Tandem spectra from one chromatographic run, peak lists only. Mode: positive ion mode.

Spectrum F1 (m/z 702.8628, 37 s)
strong (>30%): 226.951
medium (5-30%): 90.977 158.964 294.939 300.896 362.926 363.032 430.912

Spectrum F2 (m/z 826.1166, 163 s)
strong (>30%): 188.070 622.028
medium (5-30%): 205.097 623.029
weak (<5%): 189.072

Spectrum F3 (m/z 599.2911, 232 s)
strong (>30%): 229.154
medium (5-30%): 86.098 110.072 130.049 175.071 183.150 185.057 185.092 200.138 201.125 203.067 228.134 230.160 239.114 286.176 322.153 340.162 431.213

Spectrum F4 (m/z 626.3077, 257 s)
strong (>30%): 623.032
medium (5-30%): 86.098 199.180 227.175 284.196 300.119 413.203 541.009 622.027 624.034
weak (<5%): 559.017

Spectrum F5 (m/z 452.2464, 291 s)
strong (>30%): 133.101
medium (5-30%): 105.071 121.100 126.022 134.107 147.119 149.132 159.121 171.116 173.131 199.147
weak (<5%): 95.086 157.099 165.128 187.147 327.232 452.246

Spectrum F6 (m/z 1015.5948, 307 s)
strong (>30%): 462.268 464.279 480.277
medium (5-30%): 337.252 463.272 465.283 481.281 486.268 498.287 499.293 504.276 516.295 521.272 522.285
weak (<5%): 319.241 538.282

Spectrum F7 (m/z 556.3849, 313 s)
strong (>30%): 126.023 480.277 538.373 539.378 556.383
medium (5-30%): 303.230 337.252 355.262 356.267 379.301 397.312 457.328 462.267 475.342 481.281 535.197 540.379 554.245

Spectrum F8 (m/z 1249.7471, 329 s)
strong (>30%): 464.283 482.294
medium (5-30%): 465.286 466.285 483.296 500.304 999.600 1000.602

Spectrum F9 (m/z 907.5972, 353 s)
strong (>30%): 417.336
medium (5-30%): 381.316 399.326 400.330 418.340 419.343 435.347 436.351 497.293 498.296 515.304 516.307

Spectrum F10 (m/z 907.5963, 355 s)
strong (>30%): 399.326 417.337 418.341
medium (5-30%): 381.316 400.331 435.348 436.351 497.293 498.293 515.303
weak (<5%): 479.284

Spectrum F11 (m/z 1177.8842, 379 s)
strong (>30%): 357.279
medium (5-30%): 358.282 375.289

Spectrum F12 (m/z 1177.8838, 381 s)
strong (>30%): 357.279
medium (5-30%): 358.282 375.290

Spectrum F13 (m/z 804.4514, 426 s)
strong (>30%): 804.452
weak (<5%): 184.073 274.142 401.240 426.200 427.205 444.211 445.211 677.348 687.411 696.361 733.417 734.420

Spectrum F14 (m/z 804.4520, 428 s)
strong (>30%): 804.451
weak (<5%): 184.073 274.141 401.241 426.200 444.209 687.409 696.358 733.415 734.421

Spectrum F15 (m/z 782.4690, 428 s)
strong (>30%): 361.212
medium (5-30%): 100.113 184.074 216.102 234.113 262.107 276.159 333.215 362.215 460.282 754.480 782.472
weak (<5%): 206.117 206.155 363.219 394.269 422.262

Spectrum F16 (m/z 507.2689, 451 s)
strong (>30%): 104.108 176.993 184.074 195.003 313.274 507.269
medium (5-30%): 123.117 125.000 155.014 269.040 314.276 338.306 339.292 415.224 431.370 432.380 489.262 505.479

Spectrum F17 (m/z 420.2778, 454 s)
strong (>30%): 138.022 156.032
medium (5-30%): 121.100 134.093 136.075 161.131 173.094 374.306
weak (<5%): 149.022

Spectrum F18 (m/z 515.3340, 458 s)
strong (>30%): 515.332
medium (5-30%): 123.116 340.294 401.340 459.247 513.336
weak (<5%): 173.021 339.288 341.295 512.349

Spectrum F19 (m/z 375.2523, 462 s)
strong (>30%): 357.238
medium (5-30%): 120.081

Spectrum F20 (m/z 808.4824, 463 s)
strong (>30%): 808.484
medium (5-30%): 184.073
weak (<5%): 123.045 124.998 278.173 347.192 426.199 427.207 444.213 691.448 696.356 719.430 737.442 738.453 739.448 806.468

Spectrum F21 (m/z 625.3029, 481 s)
strong (>30%): 622.029 625.302
medium (5-30%): 540.007 552.275 553.277 565.280 566.284 623.032
weak (<5%): 477.990 558.015

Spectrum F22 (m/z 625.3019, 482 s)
strong (>30%): 622.029 625.302
medium (5-30%): 540.005 552.274 565.281 623.032
weak (<5%): 477.989 558.017

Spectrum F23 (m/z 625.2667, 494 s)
strong (>30%): 622.030
medium (5-30%): 540.006 623.032 625.266
weak (<5%): 477.988 558.020

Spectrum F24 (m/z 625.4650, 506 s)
strong (>30%): 622.029 625.465
medium (5-30%): 540.005 595.455 623.032
weak (<5%): 477.990 558.018 596.459

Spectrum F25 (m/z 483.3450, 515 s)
strong (>30%): 319.262 483.344
medium (5-30%): 465.239 481.363
weak (<5%): 123.043 124.937 237.107 320.266 321.269 370.272 466.236 481.222

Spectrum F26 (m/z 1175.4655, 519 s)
strong (>30%): 587.229 589.245 590.248
medium (5-30%): 588.233 591.251

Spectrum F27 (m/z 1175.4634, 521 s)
strong (>30%): 587.229 588.232 589.244
medium (5-30%): 590.247
weak (<5%): 591.251

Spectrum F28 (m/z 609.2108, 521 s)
strong (>30%): 609.212
medium (5-30%): 368.357 505.204 506.209 533.195 534.199 535.210 537.227 538.229 550.259
weak (<5%): 507.210 532.200 536.218 539.249 565.235 566.221 606.392 607.254

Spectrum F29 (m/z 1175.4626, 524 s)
strong (>30%): 587.229 588.233 589.243
medium (5-30%): 590.248

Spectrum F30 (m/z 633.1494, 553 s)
strong (>30%): 633.150
medium (5-30%): 145.050 225.059 357.068
weak (<5%): 285.010 301.056 355.072 356.069 494.494 631.459

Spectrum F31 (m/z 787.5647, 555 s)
strong (>30%): 164.055 184.073 276.232 422.253 439.280 751.547 769.558
medium (5-30%): 259.207 294.243 312.255 312.288 440.270 457.290 606.509 733.532 752.546 770.563 787.571

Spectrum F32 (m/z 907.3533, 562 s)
strong (>30%): 907.349
weak (<5%): 515.207 886.378 887.390

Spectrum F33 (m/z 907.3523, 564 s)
strong (>30%): 907.350
weak (<5%): 592.099

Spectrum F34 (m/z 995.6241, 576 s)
strong (>30%): 264.268 490.463 508.471 509.475
medium (5-30%): 244.228 252.268 265.272 282.279 290.087 308.097 478.462 479.468 491.465 492.474 510.480 670.526 671.528 977.611

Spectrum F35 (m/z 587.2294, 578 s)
strong (>30%): 587.230
medium (5-30%): 119.085 145.100 157.100 165.090 171.118 173.133 185.133 197.133 221.152 483.218 485.238 492.356 504.357 511.213 527.211 543.239 584.420

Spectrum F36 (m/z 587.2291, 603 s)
strong (>30%): 587.228
medium (5-30%): 483.219 484.227 485.231 511.212 512.207 513.225 527.213 528.206 529.211 530.228 543.243 545.252 546.258 557.224 558.014 558.221 561.250

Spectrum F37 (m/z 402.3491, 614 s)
strong (>30%): 136.052 137.060 138.066 177.091 402.349
medium (5-30%): 149.061 149.096 150.067 151.074 163.075 178.095 191.107
weak (<5%): 108.058 109.064 121.065 192.113

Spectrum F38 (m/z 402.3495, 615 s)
strong (>30%): 136.052 137.060 138.066 177.091 402.349
medium (5-30%): 149.059 150.067 163.075 178.094 191.106
weak (<5%): 108.058 149.096 151.073

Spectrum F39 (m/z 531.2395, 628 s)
strong (>30%): 503.247 531.240
medium (5-30%): 347.097 474.207 504.248 529.228
weak (<5%): 365.102 458.239 475.223 485.233 502.228 505.247

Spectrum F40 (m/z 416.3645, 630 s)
strong (>30%): 151.075
medium (5-30%): 150.067 152.081 177.090 191.106 416.364

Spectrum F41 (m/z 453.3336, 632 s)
strong (>30%): 187.036
medium (5-30%): 188.039 205.046 453.333

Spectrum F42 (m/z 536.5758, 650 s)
strong (>30%): 536.574
medium (5-30%): 119.087 123.118 145.102 161.133 282.281 284.295
weak (<5%): 95.087 133.100 157.098 169.102 197.131 209.078 223.148 281.298 299.300 336.797 388.316

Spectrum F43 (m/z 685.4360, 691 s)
strong (>30%): 685.436
weak (<5%): 226.949

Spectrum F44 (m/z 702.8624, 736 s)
strong (>30%): 226.951
medium (5-30%): 90.977 158.964 176.065 227.955 362.925
weak (<5%): 294.937 347.095 363.926

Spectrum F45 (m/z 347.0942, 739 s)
strong (>30%): 347.095
weak (<5%): 80.947

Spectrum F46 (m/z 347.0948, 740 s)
strong (>30%): 347.095

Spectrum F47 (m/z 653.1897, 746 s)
strong (>30%): 347.095 653.190
medium (5-30%): 226.952 329.084 348.097
weak (<5%): 90.977 158.963 200.952 214.006 336.927 447.161 491.135 533.268

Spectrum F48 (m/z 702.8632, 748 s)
strong (>30%): 226.951
medium (5-30%): 90.977 158.964 362.926
weak (<5%): 294.939 430.913

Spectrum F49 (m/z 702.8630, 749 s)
strong (>30%): 226.951
medium (5-30%): 90.977 158.965 362.925 430.916
weak (<5%): 294.939

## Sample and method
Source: Kyphosus vaigiensis
Acquired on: maXis
Preparation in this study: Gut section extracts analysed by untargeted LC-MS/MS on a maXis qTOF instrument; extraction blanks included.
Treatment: wild diet
Material: gut (foregut or midgut)
Setting: wild-caught
Project: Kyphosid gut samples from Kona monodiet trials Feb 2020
